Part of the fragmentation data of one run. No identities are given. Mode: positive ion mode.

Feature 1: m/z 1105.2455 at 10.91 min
(87.0436, 255) (159.1213, 147) (200.1268, 174) (214.9867, 141) (432.1283, 163) (488.3207, 136) (525.9655, 136) (529.8280, 136) (690.8547, 136) (938.6500, 179)
(1019.2087, 136) (1044.5315, 163) (1058.7229, 147) (1062.6664, 147) (1081.7610, 212) (1082.7878, 174) (1102.2915, 347) (1102.7769, 206) (1103.1844, 136) (1103.3069, 179)
(1103.6904, 157) (1105.2620, 999)

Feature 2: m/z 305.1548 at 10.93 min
(91.0547, 33) (144.9861, 50) (170.0222, 44) (218.0878, 35) (238.9088, 27) (241.1574, 26) (286.9926, 26) (303.0948, 33) (303.1424, 47) (303.1943, 32)
(305.1574, 999)

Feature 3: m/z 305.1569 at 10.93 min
(91.0555, 30) (111.1132, 25) (135.0037, 41) (139.0778, 41) (164.9000, 23) (212.2350, 30) (213.2380, 37) (216.9033, 20) (223.0005, 24) (303.1489, 75)
(303.2673, 20) (305.1587, 999)

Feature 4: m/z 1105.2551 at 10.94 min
(87.0427, 54) (175.9551, 54) (200.1228, 87) (210.9687, 68) (226.9492, 76) (287.9586, 58) (494.9865, 62) (523.7769, 60) (528.3590, 54) (608.6402, 64)
(992.9727, 60) (1018.6862, 68) (1025.3617, 56) (1040.3538, 66) (1055.7146, 126) (1076.7412, 64) (1082.2336, 56) (1083.8088, 56) (1102.2673, 182) (1102.7715, 254)
(1103.2582, 109) (1105.2596, 999)

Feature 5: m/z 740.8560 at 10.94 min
(81.0293, 208) (87.0441, 999) (117.0946, 174) (145.0874, 179) (200.1264, 361) (203.1257, 323) (229.1425, 213) (301.8411, 217) (452.2869, 255) (533.3223, 179)
(567.5480, 174) (704.9662, 289) (713.4839, 183) (727.2892, 204) (729.1638, 272) (737.4572, 366) (737.5093, 183) (738.2607, 272) (738.5075, 280) (739.0137, 429)

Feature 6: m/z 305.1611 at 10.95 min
(80.9462, 31) (113.0571, 29) (135.0005, 31) (193.9730, 25) (198.9974, 30) (201.0822, 23) (212.2410, 66) (287.1517, 24) (303.1443, 98) (305.1576, 999)

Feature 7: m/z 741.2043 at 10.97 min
(81.0304, 254) (87.0436, 999) (101.0687, 206) (200.1231, 237) (203.1321, 232) (228.1305, 184) (233.1731, 272) (258.1679, 478) (261.1536, 171) (287.1889, 171)
(394.2426, 175) (475.2948, 276) (510.3363, 223) (568.3740, 215) (597.3853, 289) (690.1266, 197) (705.4929, 188) (707.4643, 289) (729.1508, 250) (737.4825, 337)
(738.2402, 311) (739.2646, 259)

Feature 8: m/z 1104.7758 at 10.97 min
(90.9763, 250) (157.1196, 171) (184.8910, 271) (200.1212, 200) (226.9552, 371) (384.7716, 178) (454.9589, 178) (567.9577, 278) (608.3550, 193) (626.9419, 178)
(634.8600, 214) (663.0242, 178) (772.8483, 186) (772.9330, 171) (1017.0886, 214) (1071.5061, 236) (1082.2457, 193) (1100.6207, 207) (1100.8079, 178) (1102.2866, 328)
(1102.7693, 999) (1103.2687, 186)

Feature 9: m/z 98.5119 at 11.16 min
(86.0075, 46) (87.0043, 999) (88.0034, 105) (90.9477, 59) (95.0113, 60) (95.9834, 60) (96.0097, 808) (96.1223, 32) (97.0089, 188)

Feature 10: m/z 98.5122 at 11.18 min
(80.9733, 41) (86.0047, 31) (87.0044, 865) (90.9486, 86) (96.0096, 999) (97.0088, 103)

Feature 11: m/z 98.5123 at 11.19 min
(74.9372, 39) (77.9987, 121) (79.0004, 39) (80.9753, 67) (85.9932, 39) (86.9314, 32) (87.0043, 857) (87.0789, 33) (87.9946, 37) (90.9451, 73)
(95.0121, 62) (96.0093, 999) (96.9919, 31) (97.0088, 240)

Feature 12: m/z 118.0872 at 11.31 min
(92.1025, 46) (94.0113, 54) (94.9438, 159) (98.9837, 38) (104.9902, 68) (118.0864, 999)

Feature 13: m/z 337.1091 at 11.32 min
(98.9853, 373) (105.0330, 55) (145.0959, 52) (193.1257, 55) (208.8412, 49) (232.8646, 92) (250.8768, 99) (266.9318, 64) (268.8959, 77) (290.8481, 67)
(295.8519, 47) (304.8556, 90) (307.3572, 52) (309.3812, 57) (312.8339, 204) (314.8734, 92) (315.8630, 52) (320.9896, 60) (326.2059, 62) (326.3660, 62)
(330.8466, 999) (331.8474, 60)

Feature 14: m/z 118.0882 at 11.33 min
(92.0485, 75) (95.9433, 51) (105.0135, 66) (113.9661, 63) (118.0861, 999)

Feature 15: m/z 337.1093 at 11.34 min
(98.9841, 118) (234.8371, 31) (250.8800, 86) (262.8897, 27) (267.8916, 29) (270.8164, 25) (278.8498, 33) (279.8787, 24) (281.7739, 27) (282.8893, 22)
(288.9025, 36) (289.8932, 23) (294.8289, 35) (308.8788, 40) (312.8337, 74) (320.9101, 34) (329.1952, 25) (330.8470, 393) (332.8329, 30) (332.8803, 55)
(334.8556, 23) (337.1045, 999)

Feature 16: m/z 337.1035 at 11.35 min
(98.9855, 45) (160.9851, 13) (188.9229, 20) (212.9299, 15) (232.8654, 31) (250.8782, 20) (258.0298, 16) (267.8660, 14) (269.8685, 14) (271.8780, 13)
(288.8998, 15) (293.7005, 15) (294.8221, 18) (308.3430, 14) (311.9027, 17) (314.8708, 25) (318.2083, 14) (323.3782, 14) (326.8831, 15) (330.8446, 155)
(332.8620, 16) (337.1038, 999)

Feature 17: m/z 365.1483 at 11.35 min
(146.0052, 410) (232.9766, 482) (256.8699, 500) (256.9430, 571) (258.7516, 410) (267.8687, 517) (267.8882, 909) (282.3485, 446) (285.8845, 660) (291.8327, 428)
(295.8732, 963) (296.8645, 999) (301.8463, 500) (312.8511, 392) (314.8359, 392) (315.8366, 553) (317.8407, 749) (324.3011, 410) (328.7804, 535) (336.8647, 589)
(338.0907, 446) (348.8887, 553)

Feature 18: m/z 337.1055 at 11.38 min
(98.9848, 85) (105.0333, 10) (250.8447, 9) (250.8871, 10) (251.8524, 11) (268.8957, 15) (270.8785, 10) (274.8622, 9) (285.8942, 9) (295.8928, 11)
(296.8643, 18) (297.3540, 11) (299.9028, 11) (311.9085, 17) (312.8374, 30) (314.8732, 19) (316.0784, 10) (323.0143, 9) (328.1809, 11) (330.3946, 15)
(330.8478, 117) (337.1053, 999)

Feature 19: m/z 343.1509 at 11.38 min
(105.0311, 310) (145.0168, 39) (149.0522, 47) (163.0753, 999) (164.0770, 123) (193.9326, 32) (265.0216, 49) (277.8954, 30) (304.3461, 34) (306.8831, 58)
(318.3398, 42) (323.4021, 36) (323.8536, 30) (335.3723, 43)

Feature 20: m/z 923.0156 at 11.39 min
(229.9242, 37) (247.9325, 97) (250.9162, 25) (256.9618, 28) (259.9391, 28) (299.9260, 37) (320.9147, 40) (321.9323, 112) (341.9366, 68) (433.9468, 39)
(451.9604, 35) (453.9604, 43) (454.9338, 60) (545.9606, 35) (565.9622, 147) (655.9877, 32) (657.9672, 29) (677.9703, 283) (678.9766, 91) (789.9911, 427)
(790.9879, 60) (923.0122, 999)

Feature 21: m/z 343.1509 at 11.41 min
(105.0343, 248) (136.9282, 30) (139.9689, 32) (149.0584, 57) (152.0708, 34) (163.0759, 999) (163.1158, 37) (164.0740, 139) (165.0720, 42) (179.0057, 52)
(200.9219, 38) (215.8547, 33) (282.3549, 33) (285.9798, 42) (286.8707, 46) (288.8863, 34) (295.3458, 37) (295.3694, 40) (296.8555, 42) (328.3684, 46)
(336.8192, 33) (341.2158, 42)

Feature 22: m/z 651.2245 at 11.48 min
(229.0497, 98) (336.9971, 120) (337.0382, 78) (337.1066, 999) (337.9218, 62) (338.1104, 306) (345.7194, 81) (372.0594, 111) (402.8495, 59) (413.8059, 114)
(421.7816, 62) (441.7426, 81) (446.8910, 72) (473.2726, 85) (484.7710, 72) (542.8323, 72) (548.7192, 81) (560.1600, 72) (576.4328, 88) (612.6803, 107)
(616.9495, 91) (631.9181, 107)

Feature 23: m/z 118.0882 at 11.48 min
(103.0184, 62) (108.9606, 50) (108.9839, 67) (110.9435, 70) (118.0868, 999)

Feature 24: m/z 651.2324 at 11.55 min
(228.8274, 102) (246.8515, 59) (296.8651, 51) (310.1539, 59) (336.9670, 56) (337.0226, 54) (337.1074, 999) (338.1050, 140) (360.4033, 62) (370.8492, 86)
(382.8714, 62) (452.7475, 89) (458.0863, 67) (516.6679, 54) (563.7442, 59) (565.3528, 83) (569.1394, 94) (589.6258, 56) (599.4502, 59) (628.5438, 59)
(631.9276, 54) (647.7635, 86)

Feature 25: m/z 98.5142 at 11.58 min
(87.0043, 999) (95.9417, 221) (96.0080, 903)

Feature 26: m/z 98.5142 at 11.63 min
(80.9733, 100) (87.0029, 664) (96.0086, 999)

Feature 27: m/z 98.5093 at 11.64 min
(80.9718, 423) (86.9882, 190) (87.0038, 999) (90.9462, 160) (96.0060, 795)

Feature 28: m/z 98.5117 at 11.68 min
(80.9752, 73) (82.9978, 87) (84.9752, 149) (87.0045, 999) (95.0095, 121) (96.0090, 466)

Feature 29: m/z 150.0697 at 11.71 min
(95.0494, 99) (105.0324, 999) (122.0186, 74) (126.9725, 78) (126.9959, 152) (131.9337, 88) (132.0075, 198)

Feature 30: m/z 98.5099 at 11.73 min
(76.9061, 171) (87.0045, 999) (96.0104, 784) (96.1318, 166) (97.0068, 88)

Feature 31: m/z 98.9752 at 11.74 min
(77.9969, 172) (80.9731, 258) (87.0035, 999) (88.9532, 181) (90.9489, 215) (96.0112, 947)

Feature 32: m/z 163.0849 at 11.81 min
(91.9542, 492) (105.0329, 999) (106.0416, 338) (107.0855, 354) (117.9779, 277) (120.1025, 292) (121.0996, 461) (135.9424, 461) (139.9784, 492) (140.9896, 277)

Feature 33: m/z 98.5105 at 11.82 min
(77.9966, 118) (80.9716, 101) (87.0043, 581) (88.0067, 81) (92.9332, 101) (95.0134, 415) (96.0098, 999)

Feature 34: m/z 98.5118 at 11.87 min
(87.0048, 999) (95.9750, 219) (96.0105, 709)

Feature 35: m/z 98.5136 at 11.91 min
(84.9432, 131) (86.9660, 248) (86.9846, 204) (87.0036, 999) (88.0264, 219) (90.9460, 153) (96.0094, 977) (97.0036, 124)

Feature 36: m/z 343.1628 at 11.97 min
(105.0340, 137) (106.0371, 57) (131.0161, 35) (150.9831, 42) (163.0739, 999) (164.0763, 219) (165.0667, 39) (195.0089, 36) (226.8662, 32) (255.8806, 36)
(284.0389, 32) (308.3690, 47) (321.8768, 33) (330.8766, 44)

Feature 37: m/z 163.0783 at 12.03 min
(95.0667, 52) (97.9898, 77) (102.9637, 93) (105.0367, 677) (106.0412, 87) (107.0682, 81) (116.9707, 68) (140.0236, 61) (148.0442, 84) (163.0756, 999)

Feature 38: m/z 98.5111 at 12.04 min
(74.9522, 52) (77.1087, 102) (77.9990, 104) (87.0039, 578) (90.9460, 44) (96.0096, 999)

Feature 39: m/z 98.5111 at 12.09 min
(74.9509, 49) (77.9989, 74) (87.0038, 999) (88.0064, 64) (90.9468, 57) (96.0095, 787)

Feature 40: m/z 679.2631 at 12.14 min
(105.0241, 63) (337.0640, 50) (337.1010, 146) (338.1138, 117) (365.1351, 999) (366.1391, 236) (419.7371, 73) (429.7599, 40) (445.2086, 42) (465.0216, 48)
(468.7905, 42) (469.7500, 36) (478.6831, 42) (481.0621, 67) (518.1567, 46) (521.8680, 58) (575.1770, 67) (576.6816, 50) (600.1730, 36) (636.6498, 58)
(647.6661, 48) (652.5926, 67)

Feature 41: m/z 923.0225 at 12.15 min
(229.9194, 47) (236.9579, 37) (245.9371, 93) (247.9336, 268) (250.9125, 60) (256.9704, 62) (299.9276, 77) (321.9352, 89) (339.9436, 61) (433.9497, 48)
(451.9431, 37) (453.9482, 52) (545.9611, 93) (563.9682, 47) (565.9637, 134) (657.9694, 37) (677.9763, 293) (678.9754, 86) (789.9891, 533) (790.9925, 151)
(808.0074, 62) (923.0109, 999)

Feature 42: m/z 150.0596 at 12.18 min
(90.9015, 359) (105.0328, 922) (106.0365, 307) (122.0188, 999) (123.0125, 256) (133.0797, 346) (140.9525, 320) (140.9716, 243)

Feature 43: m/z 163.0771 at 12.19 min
(75.0436, 87) (77.9499, 83) (105.0316, 306) (113.9624, 73) (115.9642, 80) (116.9705, 60) (117.9857, 107) (120.9797, 67) (135.9869, 53) (139.9838, 110)
(140.0221, 83) (157.0165, 73) (163.0744, 999)

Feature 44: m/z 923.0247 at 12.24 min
(229.9210, 57) (236.9571, 32) (247.9315, 95) (250.9117, 41) (321.9304, 75) (341.9357, 79) (342.9285, 28) (433.9416, 42) (452.9380, 27) (453.9428, 77)
(545.9558, 66) (565.9659, 121) (566.9558, 63) (657.9608, 52) (675.9784, 42) (677.9765, 244) (678.9735, 52) (789.9913, 497) (790.9892, 51) (808.0060, 37)
(920.7452, 44) (923.0137, 999)

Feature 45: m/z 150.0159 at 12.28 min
(76.0527, 58) (97.0097, 70) (99.0010, 148) (105.0331, 999) (106.0495, 106) (122.0232, 112) (127.9714, 139) (131.9325, 51) (144.9841, 51)

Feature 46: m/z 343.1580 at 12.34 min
(105.0325, 245) (149.0605, 43) (163.0758, 999) (164.0776, 140) (283.0251, 51) (301.9176, 31) (329.9174, 32) (341.2697, 45)

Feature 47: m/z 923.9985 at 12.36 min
(321.9315, 31) (677.9752, 94) (789.9919, 111) (922.0104, 999)

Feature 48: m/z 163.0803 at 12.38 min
(81.0718, 333) (84.9583, 176) (105.0337, 999) (106.0386, 148) (118.9429, 213) (125.9892, 305) (133.9677, 204) (136.9595, 167) (139.9742, 204) (140.0319, 315)

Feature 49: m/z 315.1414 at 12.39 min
(105.0336, 122) (149.0603, 999) (150.0641, 100)

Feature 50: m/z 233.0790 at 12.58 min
(105.0335, 174) (160.9955, 55) (188.9260, 84) (193.9333, 75) (197.0173, 78) (198.0112, 78) (204.0489, 49) (206.9236, 107) (206.9742, 70) (211.9409, 279)
(215.0187, 116) (229.9573, 61) (233.0807, 999)

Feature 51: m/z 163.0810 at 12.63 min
(74.9546, 192) (97.0060, 244) (105.0325, 999) (119.9758, 348) (139.9849, 148) (151.0292, 237) (159.9734, 215)

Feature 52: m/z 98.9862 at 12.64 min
(87.0060, 130) (90.9471, 108) (96.0092, 438) (98.9841, 999)

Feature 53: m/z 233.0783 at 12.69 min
(95.0496, 103) (105.0340, 259) (109.0965, 54) (154.9419, 60) (160.9900, 49) (164.9574, 95) (186.9597, 57) (187.9974, 60) (190.9132, 60) (190.9710, 52)
(197.0135, 128) (202.0149, 60) (203.1316, 76) (204.9636, 98) (205.9656, 49) (209.0681, 103) (209.9406, 57) (211.9433, 150) (215.0250, 65) (218.0845, 65)
(219.0257, 106) (233.0813, 999)

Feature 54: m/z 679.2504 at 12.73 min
(149.0554, 84) (163.0762, 67) (231.0701, 77) (337.1007, 597) (338.1042, 94) (365.1367, 999) (366.1449, 409) (367.1431, 77) (368.1450, 97) (404.9630, 77)
(441.7402, 74) (459.7604, 67) (468.7980, 87) (550.6237, 111) (578.7077, 77) (590.6971, 94) (614.7598, 84) (616.9279, 77) (622.8336, 84) (640.0419, 67)
(647.6437, 67) (672.9659, 67)

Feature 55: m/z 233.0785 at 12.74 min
(105.0338, 81) (164.9337, 68) (179.0051, 56) (179.9669, 87) (188.0926, 87) (191.0313, 53) (193.9033, 71) (193.9324, 53) (208.9568, 81) (209.0670, 264)
(215.0168, 78) (218.0697, 71) (233.0816, 999)

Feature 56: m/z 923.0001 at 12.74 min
(229.9209, 37) (236.9585, 44) (246.9162, 35) (247.9335, 223) (256.9669, 36) (299.9340, 41) (319.9321, 47) (321.9321, 84) (339.9411, 53) (433.9396, 65)
(453.9420, 89) (454.9364, 47) (545.9587, 39) (563.9585, 37) (565.9645, 118) (675.9801, 74) (677.9824, 358) (678.9786, 79) (789.9938, 485) (790.9934, 118)
(808.0041, 38) (923.0133, 999)

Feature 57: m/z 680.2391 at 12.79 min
(75.0523, 62) (300.0273, 55) (337.1045, 427) (338.1130, 46) (359.2446, 39) (365.1350, 999) (366.1385, 258) (430.9726, 46) (463.2979, 65) (478.5328, 51)
(480.7245, 48) (488.9143, 46) (492.6969, 53) (493.2422, 42) (509.7343, 69) (524.6792, 51) (562.5783, 67) (567.6722, 46) (597.5002, 44) (603.1983, 46)
(604.8090, 53) (617.0427, 62)

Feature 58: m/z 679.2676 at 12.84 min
(105.0317, 94) (286.0658, 54) (336.3881, 72) (337.1058, 859) (338.1134, 210) (365.1357, 999) (366.1412, 340) (367.1433, 74) (405.6951, 62) (410.7889, 89)
(423.8243, 57) (443.9270, 54) (543.9180, 59) (545.9929, 74) (548.8911, 57) (553.2427, 106) (555.1749, 79) (604.5825, 67) (609.0427, 57) (619.8519, 74)
(633.9319, 84) (657.7188, 74)

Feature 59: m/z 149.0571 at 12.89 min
(105.0327, 219) (106.0362, 41) (124.9119, 20) (126.0397, 15) (146.9964, 18) (149.0608, 999)

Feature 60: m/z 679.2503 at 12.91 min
(286.9893, 43) (336.9919, 53) (337.1057, 322) (338.1002, 143) (360.0182, 53) (360.9520, 41) (365.1376, 999) (366.1405, 186) (378.8646, 36) (445.6767, 36)
(450.9411, 36) (470.7665, 41) (502.6664, 45) (523.0215, 36) (538.8712, 38) (552.7161, 68) (555.6990, 38) (578.8743, 41) (579.7515, 38) (593.3715, 53)
(610.7345, 41) (630.3169, 41)

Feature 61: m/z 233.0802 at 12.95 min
(95.0851, 70) (105.0324, 142) (116.9615, 64) (121.0286, 64) (129.0423, 64) (130.9770, 61) (132.0940, 109) (146.9158, 58) (160.9918, 67) (170.9131, 50)
(179.1058, 89) (180.9150, 64) (197.0169, 170) (200.0064, 75) (209.0644, 92) (211.9377, 139) (215.0219, 225) (217.0296, 53) (218.0701, 78) (221.9551, 100)
(225.9529, 47) (233.0802, 999)

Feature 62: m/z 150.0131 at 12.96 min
(89.0579, 231) (105.0354, 999) (106.0368, 407) (128.0216, 379) (132.0034, 444) (132.1001, 176) (150.0148, 879)

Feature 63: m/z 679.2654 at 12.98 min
(149.0600, 37) (335.9774, 41) (337.1050, 505) (337.1740, 33) (338.1182, 142) (340.3741, 41) (360.8320, 33) (365.0822, 155) (365.1350, 999) (366.1362, 165)
(396.8654, 57) (400.0914, 55) (416.9904, 57) (477.9300, 51) (487.8984, 59) (543.3797, 51) (553.7635, 43) (561.3134, 39) (603.0314, 55) (614.6716, 37)
(630.7756, 33) (676.6085, 55)

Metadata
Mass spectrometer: maXis
This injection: run type: blank
Data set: Danone fermentation study
Accession: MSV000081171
